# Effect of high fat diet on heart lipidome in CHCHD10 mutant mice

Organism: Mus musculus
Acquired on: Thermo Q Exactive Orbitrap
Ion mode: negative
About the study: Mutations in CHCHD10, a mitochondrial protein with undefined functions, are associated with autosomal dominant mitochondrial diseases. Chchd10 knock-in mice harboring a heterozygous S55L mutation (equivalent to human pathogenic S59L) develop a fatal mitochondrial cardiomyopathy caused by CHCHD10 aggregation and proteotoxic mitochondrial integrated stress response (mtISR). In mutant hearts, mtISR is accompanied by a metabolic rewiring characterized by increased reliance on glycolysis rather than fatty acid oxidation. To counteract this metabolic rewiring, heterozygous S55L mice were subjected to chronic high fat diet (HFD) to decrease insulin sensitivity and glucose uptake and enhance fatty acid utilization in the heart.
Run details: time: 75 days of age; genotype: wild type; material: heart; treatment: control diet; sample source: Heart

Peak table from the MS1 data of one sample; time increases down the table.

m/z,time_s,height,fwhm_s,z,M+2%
1043.4656,569,5.1e4,10,1,19
1030.4665,570,8.4e4,10,1,16
961.4631,570,6.7e4,10,1,25
508.3414,574,9.1e4,10,1,-
736.5209,574,7.2e4,10,1,13
949.5236,580,8.1e4,11,-,-
677.3980,585,4.7e4,14,1,-
1065.4490,586,7.3e4,11,1,-
1029.4510,586,5.9e4,11,-,-
467.3204,587,1.8e5,10,1,-
1081.4648,587,9.2e4,10,1,18
1007.4589,587,8.0e4,10,1,-
976.4184,587,6.6e4,11,1,20
1098.4518,587,4.5e4,10,1,-
305.2489,587,4.5e4,11,1,-
1013.4766,589,2.7e5,11,1,19
1030.4658,589,1.5e5,10,1,18
961.4628,589,1.3e5,10,1,16
1043.4656,589,9.9e4,11,1,16
1003.4483,589,5.9e4,11,1,41
1075.4471,589,5.6e4,10,1,22
479.3205,590,1.1e5,10,1,-
331.2646,591,8.2e4,10,1,-
492.1074,591,4.6e4,11,1,88
973.5228,595,7.2e4,26,1,21
949.5235,599,1.8e5,11,1,17
971.5053,599,4.5e4,11,1,-
866.5574,604,8.5e4,16,1,-
235.9264,607,1.1e5,27,-,-
355.1589,607,8.5e4,10,-,-
604.3652,607,5.5e4,11,1,-
236.1058,609,6.0e4,26,-,-
630.3808,609,5.4e4,9,1,-
442.1673,610,6.4e4,9,1,-
510.1547,610,6.1e4,10,1,-
473.2834,610,5.9e4,24,-,-
423.3277,610,5.7e4,26,1,-
255.2334,611,1.0e5,14,1,-
1023.2262,611,5.4e4,9,1,-
374.1327,611,4.5e4,10,-,-
